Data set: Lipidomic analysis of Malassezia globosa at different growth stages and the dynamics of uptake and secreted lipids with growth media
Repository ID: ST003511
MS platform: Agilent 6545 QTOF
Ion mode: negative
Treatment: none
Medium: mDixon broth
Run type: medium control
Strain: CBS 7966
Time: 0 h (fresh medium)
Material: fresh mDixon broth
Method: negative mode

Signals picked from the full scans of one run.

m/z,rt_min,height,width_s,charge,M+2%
134.894,14.70,1.1e3,6,-,-
173.010,14.73,1.3e3,4,-,-
128.002,14.73,1.0e3,7,-,-
170.833,14.76,1.4e3,3,-,-
247.025,14.76,1.3e3,19,-,-
234.026,14.78,1.3e3,2,-,-
162.893,14.78,9.9e2,2,-,-
109.041,14.79,1.1e3,3,-,-
231.013,14.79,1.0e3,25,-,-
159.022,14.80,1.1e3,12,-,-
105.018,14.84,1.7e3,3,-,-
142.926,14.84,1.0e3,2,-,-
177.002,14.85,1.4e3,3,-,-
116.026,14.89,1.1e3,2,-,-
163.004,14.90,1.0e3,7,-,-
451.294,14.90,1.6e3,3,-,-
255.234,14.91,1.0e3,8,-,-
134.894,14.93,1.1e3,6,-,-
218.052,14.95,1.3e3,5,-,-
139.007,14.95,1.6e3,2,-,-
504.321,14.98,1.0e3,4,-,-
128.002,14.99,1.3e3,11,-,-
128.998,15.00,1.9e3,5,-,-
129.021,15.03,2.2e3,9,-,-
231.011,15.04,1.1e3,3,-,-
161.004,15.05,1.1e3,11,-,-
220.028,15.06,1.1e3,17,-,-
502.324,15.07,9.8e2,4,-,-
175.873,15.07,1.1e3,11,-,-
185.010,15.07,9.7e2,3,-,-
231.015,15.08,1.2e3,3,-,-
173.010,15.08,1.1e3,11,-,-
207.010,15.09,1.2e3,7,-,-
186.957,15.09,1.0e3,3,-,-
529.321,15.10,1.1e3,7,-,-
129.004,15.11,1.0e3,2,-,-
429.304,15.12,1.6e3,3,-,-
1175.778,15.12,9.7e2,14,1,-
311.170,15.12,2.5e3,10,1,-
186.007,15.12,2.2e3,7,-,-
146.012,15.12,2.1e3,4,-,-
989.232,15.12,1.2e3,5,1,65
223.029,15.13,1.2e3,4,-,-
156.014,15.14,1.8e3,11,-,-
248.025,15.14,1.7e3,19,-,-
206.015,15.14,1.5e3,18,-,-
445.319,15.14,1.2e3,7,-,-
216.015,15.14,1.2e3,8,-,-
415.323,15.14,1.2e3,14,-,-
239.061,15.14,9.9e2,8,-,-
191.016,15.15,2.5e3,3,-,-
746.615,15.15,1.6e3,6,-,-
231.014,15.15,1.3e3,5,-,-
235.023,15.15,1.1e3,12,-,-
159.022,15.15,9.7e2,2,-,-
451.294,15.15,1.8e3,10,-,-
116.026,15.15,1.0e3,9,-,-
416.325,15.16,1.1e3,4,-,-
309.175,15.16,9.8e2,5,-,-
246.026,15.16,1.5e3,14,-,-
729.617,15.16,1.3e3,14,-,-
221.024,15.16,1.2e3,2,-,-
233.029,15.16,1.1e3,6,-,-
147.009,15.17,2.7e3,13,-,-
112.007,15.17,1.5e3,2,-,-
217.035,15.17,1.0e3,4,-,-
461.331,15.17,9.9e2,14,-,-
443.351,15.17,1.2e3,7,-,-
105.018,15.18,1.4e3,2,-,-
231.011,15.19,1.1e3,10,-,-
249.022,15.20,2.0e3,15,-,-
176.020,15.20,1.1e3,8,-,-
293.180,15.21,2.5e3,10,-,-
148.008,15.21,1.4e3,3,-,-
247.061,15.24,1.2e3,14,-,-
182.988,15.24,1.0e3,7,-,-
161.006,15.25,1.7e3,2,-,-
163.004,15.25,1.1e3,5,-,-
159.021,15.27,1.0e3,2,-,-
170.833,15.31,1.3e3,4,-,-
159.021,15.33,1.2e3,6,-,-
262.040,15.33,1.1e3,2,-,-
219.028,15.34,1.6e3,6,-,-
247.024,15.34,1.5e3,8,-,-
192.015,15.34,1.3e3,16,-,-
176.019,15.37,1.3e3,4,-,-
415.321,15.37,1.4e3,3,-,-
230.015,15.37,1.2e3,19,-,-
123.902,15.39,1.3e3,7,-,-
193.011,15.39,1.1e3,5,-,-
231.013,15.39,1.1e3,10,-,-
274.021,15.40,1.0e3,10,-,-
202.998,15.41,1.2e3,7,-,-
163.003,15.42,9.7e2,3,-,-
104.001,15.42,1.1e3,8,-,-
175.873,15.43,1.1e3,7,-,-
161.005,15.47,1.1e3,11,-,-
128.999,15.50,1.3e3,15,-,-
129.003,15.51,1.1e3,7,-,-
177.016,15.52,1.2e3,2,-,-
185.011,15.52,1.1e3,5,-,-
217.035,15.52,9.7e2,7,-,-
428.306,15.52,9.9e2,4,-,-
218.032,15.55,1.4e3,12,-,-
218.014,15.57,1.1e3,4,-,-
461.330,15.60,9.9e2,3,-,-
1243.282,15.64,9.8e2,5,1,-
218.053,15.66,9.7e2,4,-,-
1242.282,15.66,1.1e3,4,-,-
165.041,15.67,9.7e2,8,-,-
1241.282,15.68,1.1e3,4,-,-
109.041,15.68,1.1e3,5,-,-
529.322,15.68,1.0e3,50,-,-
239.060,15.69,1.7e3,6,-,-
231.013,15.69,1.2e3,14,-,-
502.324,15.70,9.8e2,3,-,-
190.019,15.72,1.9e3,3,-,-
1153.266,15.74,1.3e3,5,-,-
429.284,15.75,9.6e2,10,-,-
139.007,15.76,1.8e3,2,-,-
1154.267,15.76,1.5e3,6,1,-
490.318,15.76,1.1e3,11,-,-
128.001,15.80,1.5e3,3,-,-
154.985,15.83,9.9e2,3,-,-
159.020,15.85,1.0e3,4,-,-
461.328,15.85,1.0e3,2,-,-
234.026,15.86,1.4e3,13,-,-
113.003,15.88,2.6e3,4,-,-
657.395,15.88,1.9e3,9,1,-
125.900,15.88,9.9e2,5,-,-
231.013,15.88,1.1e3,11,-,-
116.025,15.90,1.0e3,5,-,-
176.020,15.90,1.1e3,20,-,-
200.059,15.91,1.2e3,3,-,-
173.062,15.91,1.1e3,2,-,-
192.015,15.91,9.9e2,9,-,-
176.005,15.92,9.6e2,7,-,-
563.507,15.92,1.1e3,5,-,-
557.370,15.94,1.0e3,6,-,-
177.016,15.95,1.1e3,7,-,-
217.035,16.00,9.9e2,4,-,-
245.028,16.02,9.6e2,6,-,-
161.005,16.06,1.5e3,4,-,-
462.313,16.06,9.6e2,24,-,-
134.894,16.07,1.2e3,4,-,-
247.025,16.07,1.1e3,11,-,-
245.028,16.13,1.1e3,2,-,-
118.996,16.14,1.1e3,6,-,-
206.015,16.14,1.4e3,13,-,-
128.998,16.16,1.6e3,5,-,-
235.022,16.16,1.1e3,6,-,-
185.010,16.16,1.1e3,9,-,-
247.024,16.18,1.5e3,8,-,-
529.323,16.18,1.1e3,4,-,-
104.997,16.20,2.3e3,7,-,-
471.382,16.20,1.0e3,8,-,-
134.865,16.21,1.5e3,7,-,-
218.928,16.21,1.7e3,7,-,-
149.004,16.22,1.5e3,5,-,-
805.986,16.26,9.8e2,13,-,-
231.012,16.27,1.2e3,19,-,-
186.956,16.27,1.0e3,5,-,-
490.316,16.27,1.1e3,6,-,-
189.022,16.28,1.1e3,3,-,-
134.895,16.30,9.7e2,3,-,-
104.001,16.31,1.2e3,5,-,-
139.007,16.32,1.2e3,7,-,-
159.021,16.33,1.1e3,3,-,-
116.026,16.35,1.2e3,8,-,-
246.065,16.35,1.1e3,11,-,-
142.925,16.36,1.2e3,7,-,-
461.330,16.36,9.8e2,8,-,-
123.902,16.37,1.1e3,4,-,-
218.053,16.38,1.0e3,16,-,-
112.007,16.39,1.8e3,2,-,-
129.003,16.39,1.1e3,10,-,-
502.323,16.39,9.9e2,14,-,-
192.015,16.42,9.8e2,16,-,-
148.008,16.42,1.2e3,8,-,-
503.322,16.42,1.2e3,7,-,-
230.015,16.42,1.1e3,9,-,-
415.321,16.46,1.3e3,7,-,-
193.012,16.46,9.8e2,6,-,-
173.011,16.47,1.1e3,6,-,-
163.004,16.47,1.0e3,3,-,-
443.351,16.47,1.6e3,6,-,-
132.020,16.47,9.7e2,4,-,-
202.001,16.48,1.7e3,3,-,-
219.011,16.48,1.0e3,6,-,-
729.617,16.48,2.0e3,9,-,-
145.049,16.48,1.1e3,6,-,-
160.009,16.49,1.3e3,7,-,-
309.174,16.49,1.1e3,5,-,-
457.299,16.49,1.0e3,7,-,-
490.318,16.50,1.2e3,13,1,-
239.060,16.50,1.0e3,10,-,-
607.459,16.50,1.3e3,7,1,-
501.307,16.50,9.7e2,24,-,-
233.009,16.51,2.6e3,6,-,-
177.001,16.51,1.3e3,4,-,-
